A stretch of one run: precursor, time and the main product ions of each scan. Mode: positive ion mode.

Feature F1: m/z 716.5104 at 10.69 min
strong (>30%): 716.5100
weak (<5%): 714.9946 453.3063 409.2790 123.0457 540.3730 424.2835 511.3522 197.0850 651.4534 482.3286 137.0620 679.4831 447.3073 395.2652 496.3445 117.0962 255.1302 181.0898 511.8527 380.2570 438.3013

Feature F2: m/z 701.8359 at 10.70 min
strong (>30%): 701.8342
weak (<5%): 123.0462 117.0943 255.1285 431.2896 99.0841 679.4827 563.3975 699.6135 621.4447 329.1686 197.0852 460.3175 447.3095 175.1379 467.3223 438.3000 389.2616 181.0900 409.2773 433.2933 137.0618

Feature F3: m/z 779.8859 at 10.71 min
strong (>30%): 779.8856
weak (<5%): 117.0960 123.0466 99.0836 175.1394 439.2900 548.3716 255.1291 403.2599 447.3046 151.0889 197.0841

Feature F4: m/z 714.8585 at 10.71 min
strong (>30%): 197.0850 123.0449 482.3286 329.1678 409.2792 447.3070 255.1301 395.2649 181.0887 419.2729 482.8314 438.3029 467.3199 209.0832 489.3343 709.4911 137.0610 621.4334 679.4863 453.3055 117.0960 505.3546

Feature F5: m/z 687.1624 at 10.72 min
strong (>30%): 687.1594
weak (<5%): 447.3080 438.3009 467.3226 389.2651 117.0943 123.0462 563.3943 685.4620 255.1304 329.1695 621.4464 679.4861 181.0899 685.6000 233.1813 505.3531 137.0625 175.1386 195.1062 387.2139 197.0843

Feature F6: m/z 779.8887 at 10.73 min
strong (>30%): 779.8878
weak (<5%): 117.0954 461.3062 403.2632 490.3294 519.3521 548.3721 123.0459 409.2840 447.3090 438.3009 432.2863 467.3223 468.3141 679.4838

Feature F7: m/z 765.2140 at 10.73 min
strong (>30%): 765.2117
weak (<5%): 763.0259 762.7731 763.2758 117.0949 175.1394 762.5267 763.5288 123.0459 468.3145 403.2118 497.3363 716.5106 526.3561 237.1189 410.2679 137.0612 613.4196 439.2939 453.3085 716.1758 409.2859

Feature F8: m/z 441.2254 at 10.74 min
strong (>30%): 123.0454 237.1157 181.0900 197.0848 255.1288 193.0921 209.0854 251.1330
medium (5-30%): 195.1040 137.0628 235.1375 439.2462 179.0732 177.0940 223.1019 311.1579 179.1124 183.0667 165.0588 441.2241 121.0660 237.1526

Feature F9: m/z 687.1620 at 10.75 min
strong (>30%): 687.1604
weak (<5%): 409.2814 438.3032 467.3260 679.4859 380.2593 447.3113 389.2657 496.3472 563.3995 117.0951 123.0459 329.1712 685.4690 505.3545 621.4398 175.1391 685.5997 525.3731 467.8287 409.7829 181.0896

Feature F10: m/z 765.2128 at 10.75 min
strong (>30%): 765.2128
weak (<5%): 762.7761 763.0291 197.0858 762.5250 468.3183 763.2798 447.3080 117.0947 175.1380 555.3848 763.5277 409.2790 505.3508 716.5143 563.3930 123.0452 526.3619 621.4377 157.1275 410.2753 438.3042

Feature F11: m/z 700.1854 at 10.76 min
strong (>30%): 697.6667 123.0462 431.2925 389.2677 447.3087 373.2513 438.3068 460.3174 329.1690 679.4861 698.6753 402.2762 409.2829 137.0617 496.3513 696.9859 467.3236 665.4684 505.3523 621.4361 181.0898 175.1388

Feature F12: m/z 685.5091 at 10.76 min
strong (>30%): 682.2238 682.4753 438.3057 447.3101 389.2660 682.7264 409.2829 681.9754 505.3544 563.3976 679.4833 467.3274 525.3724 621.4436 496.3503 467.8280
medium (5-30%): 175.1405 438.8059 682.9730 117.0955 123.0458 380.2612

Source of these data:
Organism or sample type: Mus musculus
Instrument: maXis
Preparation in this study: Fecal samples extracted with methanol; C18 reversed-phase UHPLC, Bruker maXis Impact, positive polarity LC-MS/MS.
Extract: methanol
Method: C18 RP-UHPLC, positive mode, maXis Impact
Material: feces
Project: SEED Mouse Fecal
